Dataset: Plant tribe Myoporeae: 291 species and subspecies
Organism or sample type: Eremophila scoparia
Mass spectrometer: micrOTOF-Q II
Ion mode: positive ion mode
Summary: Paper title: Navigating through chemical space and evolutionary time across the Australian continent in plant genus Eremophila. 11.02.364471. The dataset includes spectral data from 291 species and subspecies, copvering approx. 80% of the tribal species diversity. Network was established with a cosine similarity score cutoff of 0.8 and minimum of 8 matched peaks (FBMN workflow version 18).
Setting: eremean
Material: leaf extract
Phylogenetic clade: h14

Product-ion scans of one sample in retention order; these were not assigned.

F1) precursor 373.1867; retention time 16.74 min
peakList:
  67.054: 0.10
  109.101: 1.00
  110.105: 0.09
  193.086: 0.08
  205.086: 0.31
  229.083: 0.11
  243.099: 0.09
  313.177: 0.30
  314.182: 0.08
  315.193: 0.34

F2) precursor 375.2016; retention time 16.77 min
peakList:
  67.053: 0.15
  109.101: 1.00
  110.103: 0.24
  205.085: 0.42
  206.089: 0.14
  229.085: 0.13
  313.179: 0.22
  314.183: 0.17
  315.193: 0.74
  316.196: 0.24

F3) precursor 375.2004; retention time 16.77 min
peakList:
  109.101: 1.00
  110.104: 0.21
  205.084: 0.50
  207.099: 0.10
  229.082: 0.10
  243.098: 0.12
  313.179: 0.25
  314.180: 0.16
  315.194: 0.75
  316.194: 0.16

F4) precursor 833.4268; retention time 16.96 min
peakList:
  171.045: 0.05
  233.080: 0.14
  245.081: 0.15
  297.185: 0.10
  301.140: 0.21
  315.189: 0.07
  357.204: 1.00
  358.208: 0.25
  399.225: 0.06
  417.229: 0.06

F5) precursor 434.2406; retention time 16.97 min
peakList:
  189.055: 0.20
  191.070: 1.00
  203.070: 0.29
  205.083: 0.30
  227.143: 0.24
  233.078: 0.26
  297.183: 0.87
  298.184: 0.19
  315.197: 0.29
  357.210: 0.17

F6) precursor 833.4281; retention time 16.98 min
peakList:
  233.080: 0.10
  245.079: 0.18
  247.099: 0.04
  297.183: 0.14
  301.142: 0.14
  315.199: 0.07
  357.204: 1.00
  358.208: 0.24
  399.212: 0.05
  417.223: 0.06

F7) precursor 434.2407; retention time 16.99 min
peakList:
  189.054: 0.28
  191.069: 1.00
  203.069: 0.26
  205.085: 0.24
  227.140: 0.21
  229.119: 0.21
  233.079: 0.19
  297.185: 0.90
  298.189: 0.19
  315.193: 0.32

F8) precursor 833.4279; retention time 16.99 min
peakList:
  189.054: 0.04
  233.081: 0.11
  245.082: 0.15
  297.185: 0.16
  301.141: 0.17
  315.193: 0.07
  357.204: 1.00
  358.207: 0.24
  399.211: 0.04
  417.224: 0.06

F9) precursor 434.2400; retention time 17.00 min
peakList:
  189.055: 0.28
  191.070: 1.00
  203.069: 0.29
  205.085: 0.27
  233.079: 0.19
  245.079: 0.24
  297.185: 0.81
  298.191: 0.20
  315.193: 0.32
  357.209: 0.19

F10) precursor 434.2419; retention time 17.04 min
peakList:
  189.054: 0.23
  191.068: 1.00
  203.071: 0.19
  205.085: 0.27
  229.120: 0.18
  233.080: 0.22
  245.083: 0.19
  297.181: 0.83
  298.187: 0.19
  315.193: 0.28

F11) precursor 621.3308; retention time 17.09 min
peakList:
  191.069: 1.00
  192.071: 0.23
  203.069: 0.14
  205.087: 0.17
  271.131: 0.33
  272.128: 0.10
  289.143: 0.12
  297.180: 0.14
  315.195: 0.19
  316.201: 0.13

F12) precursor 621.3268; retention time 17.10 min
peakList:
  177.054: 0.10
  191.070: 1.00
  192.072: 0.12
  205.083: 0.24
  231.107: 0.18
  245.113: 0.12
  271.132: 0.36
  289.144: 0.25
  315.197: 0.21
  315.274: 0.10

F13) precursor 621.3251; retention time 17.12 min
peakList:
  177.051: 0.10
  191.070: 1.00
  192.074: 0.12
  203.072: 0.16
  205.085: 0.22
  231.097: 0.10
  245.120: 0.14
  271.132: 0.37
  289.143: 0.16
  315.193: 0.33

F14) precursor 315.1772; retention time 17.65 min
peakList:
  67.055: 0.17
  69.071: 0.08
  81.072: 0.10
  109.101: 1.00
  110.105: 0.08
  161.092: 0.08
  189.091: 0.10
  207.098: 0.29
  231.109: 0.15
  245.110: 0.14

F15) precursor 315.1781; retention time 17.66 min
peakList:
  67.054: 0.14
  81.070: 0.06
  109.101: 1.00
  110.104: 0.09
  189.091: 0.06
  207.100: 0.21
  231.096: 0.08
  232.098: 0.06
  245.120: 0.13
  246.117: 0.07

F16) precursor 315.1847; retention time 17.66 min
peakList:
  67.053: 0.31
  81.070: 0.07
  83.079: 0.07
  109.102: 1.00
  161.092: 0.09
  189.086: 0.10
  191.064: 0.10
  207.101: 0.26
  229.155: 0.08
  245.121: 0.16

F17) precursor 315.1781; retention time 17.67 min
peakList:
  67.053: 0.17
  81.069: 0.19
  109.100: 1.00
  110.102: 0.06
  160.085: 0.04
  189.086: 0.07
  207.100: 0.19
  231.098: 0.12
  232.112: 0.06
  245.119: 0.05

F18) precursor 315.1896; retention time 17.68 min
peakList:
  67.054: 0.15
  81.071: 0.04
  109.100: 1.00
  110.102: 0.09
  119.080: 0.03
  187.124: 0.03
  189.088: 0.04
  193.081: 0.03
  207.102: 0.19
  231.101: 0.06

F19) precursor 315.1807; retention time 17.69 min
peakList:
  67.053: 0.18
  69.067: 0.06
  81.071: 0.05
  109.101: 1.00
  110.106: 0.09
  161.101: 0.04
  189.088: 0.05
  207.100: 0.27
  231.102: 0.06
  245.117: 0.04

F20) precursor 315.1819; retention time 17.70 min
peakList:
  67.054: 0.17
  69.069: 0.02
  81.069: 0.09
  109.100: 1.00
  110.104: 0.07
  143.083: 0.03
  189.092: 0.06
  207.102: 0.15
  208.105: 0.03
  231.101: 0.05

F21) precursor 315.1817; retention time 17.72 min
peakList:
  67.054: 0.16
  81.069: 0.06
  107.084: 0.02
  109.101: 1.00
  110.103: 0.10
  161.095: 0.02
  189.090: 0.06
  207.101: 0.12
  231.104: 0.04
  245.115: 0.02

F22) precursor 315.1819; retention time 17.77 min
peakList:
  67.054: 0.15
  69.071: 0.02
  81.069: 0.05
  109.100: 1.00
  110.105: 0.07
  143.086: 0.02
  161.096: 0.02
  189.089: 0.06
  207.100: 0.14
  231.100: 0.04

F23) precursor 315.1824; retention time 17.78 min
peakList:
  67.053: 0.15
  81.070: 0.06
  107.083: 0.02
  109.100: 1.00
  110.105: 0.08
  161.094: 0.02
  189.090: 0.05
  207.102: 0.11
  231.102: 0.04
  245.119: 0.02

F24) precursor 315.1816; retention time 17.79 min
peakList:
  67.053: 0.16
  69.070: 0.02
  81.069: 0.07
  109.101: 1.00
  110.104: 0.06
  161.095: 0.02
  189.089: 0.08
  207.102: 0.16
  231.101: 0.04
  245.118: 0.02

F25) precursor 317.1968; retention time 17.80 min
peakList:
  67.053: 0.13
  81.069: 0.09
  107.086: 0.04
  109.101: 1.00
  110.105: 0.17
  161.094: 0.04
  189.090: 0.07
  207.100: 0.22
  208.107: 0.04
  231.098: 0.08

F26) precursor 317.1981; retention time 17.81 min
peakList:
  67.053: 0.13
  81.071: 0.06
  109.100: 1.00
  110.104: 0.19
  153.053: 0.05
  189.092: 0.09
  207.100: 0.32
  208.101: 0.05
  231.104: 0.06
  245.115: 0.06

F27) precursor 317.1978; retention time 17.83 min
peakList:
  67.053: 0.14
  81.070: 0.07
  109.100: 1.00
  110.103: 0.22
  189.089: 0.14
  191.105: 0.04
  207.102: 0.28
  231.103: 0.10
  232.108: 0.05
  245.115: 0.06

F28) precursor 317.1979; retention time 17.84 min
peakList:
  67.054: 0.13
  81.070: 0.06
  107.086: 0.06
  109.100: 1.00
  110.105: 0.12
  189.092: 0.11
  207.101: 0.25
  208.104: 0.09
  231.098: 0.13
  232.105: 0.08

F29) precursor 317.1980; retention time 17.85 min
peakList:
  67.054: 0.14
  81.070: 0.11
  109.101: 1.00
  110.104: 0.25
  189.091: 0.16
  191.107: 0.10
  207.100: 0.29
  231.099: 0.12
  232.107: 0.09
  245.114: 0.08

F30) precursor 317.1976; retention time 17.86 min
peakList:
  67.053: 0.24
  69.068: 0.08
  81.068: 0.09
  109.101: 1.00
  110.102: 0.18
  167.065: 0.09
  189.087: 0.13
  207.100: 0.42
  231.100: 0.14
  232.108: 0.09

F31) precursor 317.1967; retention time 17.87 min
peakList:
  67.054: 0.17
  81.068: 0.07
  109.100: 1.00
  110.105: 0.14
  161.096: 0.07
  167.068: 0.07
  189.089: 0.12
  207.100: 0.30
  231.102: 0.15
  245.117: 0.10

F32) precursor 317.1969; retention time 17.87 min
peakList:
  67.054: 0.18
  109.101: 1.00
  110.103: 0.20
  161.095: 0.08
  167.070: 0.07
  189.089: 0.11
  207.102: 0.37
  208.103: 0.09
  231.100: 0.15
  232.106: 0.08

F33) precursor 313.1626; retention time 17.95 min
peakList:
  67.054: 0.22
  81.070: 0.16
  83.046: 0.08
  109.100: 1.00
  110.106: 0.06
  189.088: 0.06
  207.101: 0.18
  233.113: 0.05
  287.192: 0.05
  295.165: 0.05

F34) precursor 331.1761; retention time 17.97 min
peakList:
  145.063: 0.21
  159.078: 0.21
  171.085: 0.16
  201.049: 0.16
  213.127: 0.57
  215.071: 0.18
  239.109: 0.30
  257.114: 1.00
  258.124: 0.16
  275.127: 0.42

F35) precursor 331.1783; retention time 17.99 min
peakList:
  145.063: 0.28
  159.079: 0.21
  171.079: 0.28
  185.104: 0.17
  203.069: 0.18
  213.128: 0.67
  215.070: 0.29
  239.107: 0.24
  257.116: 1.00
  275.129: 0.45

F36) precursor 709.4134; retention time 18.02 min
peakList:
  227.141: 0.14
  283.205: 1.00
  284.210: 0.22
  343.231: 0.15
  349.202: 0.12
  595.389: 0.13
  613.390: 0.69
  614.378: 0.43
  631.398: 0.19
  673.406: 0.15

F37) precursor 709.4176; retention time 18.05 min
peakList:
  227.144: 0.25
  283.205: 1.00
  284.207: 0.18
  331.188: 0.11
  613.389: 0.68
  614.396: 0.26
  631.390: 0.14
  632.403: 0.10
  673.404: 0.18
  674.402: 0.10

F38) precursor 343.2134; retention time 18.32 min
peakList:
  81.069: 0.15
  161.097: 0.26
  173.093: 0.35
  175.110: 0.74
  185.093: 0.23
  187.110: 0.20
  199.109: 0.16
  227.140: 1.00
  228.147: 0.18
  283.203: 0.25

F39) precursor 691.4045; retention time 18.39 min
peakList:
  299.195: 0.08
  341.220: 0.09
  595.392: 0.09
  596.384: 0.11
  613.388: 1.00
  614.384: 0.39
  615.386: 0.09
  631.392: 0.23
  673.414: 0.26
  674.394: 0.11

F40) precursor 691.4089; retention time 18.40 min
peakList:
  281.191: 0.09
  299.202: 0.09
  595.373: 0.14
  613.383: 1.00
  614.393: 0.41
  615.392: 0.13
  631.402: 0.26
  632.395: 0.12
  673.396: 0.34
  674.416: 0.15

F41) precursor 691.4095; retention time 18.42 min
peakList:
  539.334: 0.10
  595.386: 0.11
  613.381: 1.00
  614.390: 0.45
  615.381: 0.14
  631.380: 0.24
  632.409: 0.16
  673.407: 0.33
  673.486: 0.14
  674.420: 0.15

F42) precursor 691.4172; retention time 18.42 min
peakList:
  299.203: 0.10
  341.222: 0.08
  345.206: 0.09
  613.385: 1.00
  614.391: 0.58
  615.376: 0.11
  631.392: 0.23
  632.413: 0.11
  673.405: 0.24
  674.399: 0.17

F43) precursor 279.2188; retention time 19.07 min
peakList:
  67.054: 0.74
  69.068: 0.14
  79.054: 0.11
  81.070: 1.00
  93.069: 0.18
  95.085: 1.00
  96.089: 0.11
  107.086: 0.10
  109.100: 0.50
  123.118: 0.13

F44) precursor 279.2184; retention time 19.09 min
peakList:
  67.055: 0.84
  79.055: 0.10
  81.069: 1.00
  82.073: 0.07
  93.070: 0.11
  95.085: 0.70
  96.088: 0.09
  107.084: 0.09
  109.101: 0.43
  123.116: 0.20

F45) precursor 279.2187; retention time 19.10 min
peakList:
  65.038: 0.07
  67.055: 0.72
  69.067: 0.09
  81.070: 1.00
  93.069: 0.14
  95.085: 0.81
  107.085: 0.09
  109.101: 0.43
  123.116: 0.20
  133.099: 0.06

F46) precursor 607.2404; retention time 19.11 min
peakList:
  313.183: 0.01
  315.193: 0.02
  329.129: 0.01
  519.242: 0.01
  547.225: 0.04
  547.283: 0.02
  573.367: 0.01
  579.264: 0.02
  591.381: 0.01
  607.249: 1.00

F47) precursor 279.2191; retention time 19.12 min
peakList:
  67.054: 1.00
  79.053: 0.10
  81.070: 0.99
  83.084: 0.11
  93.070: 0.11
  95.086: 0.81
  109.101: 0.54
  121.100: 0.17
  123.117: 0.32
  137.133: 0.09

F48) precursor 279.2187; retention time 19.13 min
peakList:
  67.054: 0.69
  79.056: 0.10
  81.069: 1.00
  83.088: 0.08
  93.074: 0.12
  95.086: 0.74
  109.069: 0.06
  109.101: 0.60
  123.117: 0.18
  137.129: 0.06

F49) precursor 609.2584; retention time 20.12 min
peakList:
  313.195: 0.01
  503.251: 0.02
  516.221: 0.01
  549.242: 0.01
  550.244: 0.01
  551.253: 0.01
  591.270: 0.06
  591.406: 0.02
  592.268: 0.02
  609.266: 1.00

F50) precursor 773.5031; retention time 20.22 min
peakList:
  175.149: 0.08
  241.202: 0.07
  259.203: 0.19
  333.239: 0.14
  335.262: 0.22
  337.272: 0.07
  611.468: 1.00
  612.466: 0.39
  756.550: 0.07
  773.511: 0.18

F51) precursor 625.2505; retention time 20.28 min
peakList:
  321.764: 0.32
  521.261: 0.38
  537.251: 0.35
  538.244: 0.89
  539.254: 0.46
  565.243: 0.46
  566.254: 1.00
  581.274: 0.37
  607.247: 0.41
  608.279: 0.49

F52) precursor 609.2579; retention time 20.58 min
peakList:
  132.056: 0.24
  254.190: 0.25
  292.207: 0.23
  445.714: 0.24
  531.255: 0.26
  591.261: 1.00
  592.255: 0.24

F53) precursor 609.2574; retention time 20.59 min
peakList:
  531.313: 0.28
  591.281: 1.00
  592.263: 0.63
  593.292: 0.25
  593.534: 0.28

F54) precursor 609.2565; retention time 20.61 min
peakList:
  515.224: 0.08
  531.231: 0.26
  531.348: 0.08
  550.265: 0.07
  559.233: 0.11
  591.257: 1.00
  592.247: 0.38
  593.254: 0.08

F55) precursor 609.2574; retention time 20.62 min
peakList:
  531.238: 0.02
  532.208: 0.01
  549.258: 0.01
  550.280: 0.01
  551.319: 0.01
  559.225: 0.01
  591.258: 0.12
  592.253: 0.05
  593.252: 0.01
  609.266: 1.00

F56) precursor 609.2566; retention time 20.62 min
peakList:
  531.246: 0.19
  549.238: 0.05
  550.251: 0.06
  559.230: 0.12
  563.305: 0.05
  576.487: 0.04
  577.296: 0.08
  591.256: 1.00
  592.260: 0.27

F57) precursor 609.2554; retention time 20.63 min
peakList:
  531.232: 0.13
  550.259: 0.07
  559.236: 0.06
  559.288: 0.09
  577.241: 0.05
  591.255: 1.00
  592.259: 0.35
  593.263: 0.06

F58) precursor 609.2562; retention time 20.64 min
peakList:
  531.228: 0.12
  549.238: 0.06
  559.220: 0.09
  560.241: 0.05
  591.257: 1.00
  592.261: 0.31
  593.271: 0.10

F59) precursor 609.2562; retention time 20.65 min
peakList:
  531.237: 0.15
  549.240: 0.05
  550.263: 0.06
  559.229: 0.11
  560.248: 0.06
  591.258: 1.00
  592.258: 0.29
  593.260: 0.05

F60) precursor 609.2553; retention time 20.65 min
peakList:
  531.235: 0.14
  550.247: 0.07
  559.228: 0.08
  591.252: 1.00
  592.256: 0.28
  593.247: 0.05
  593.327: 0.04
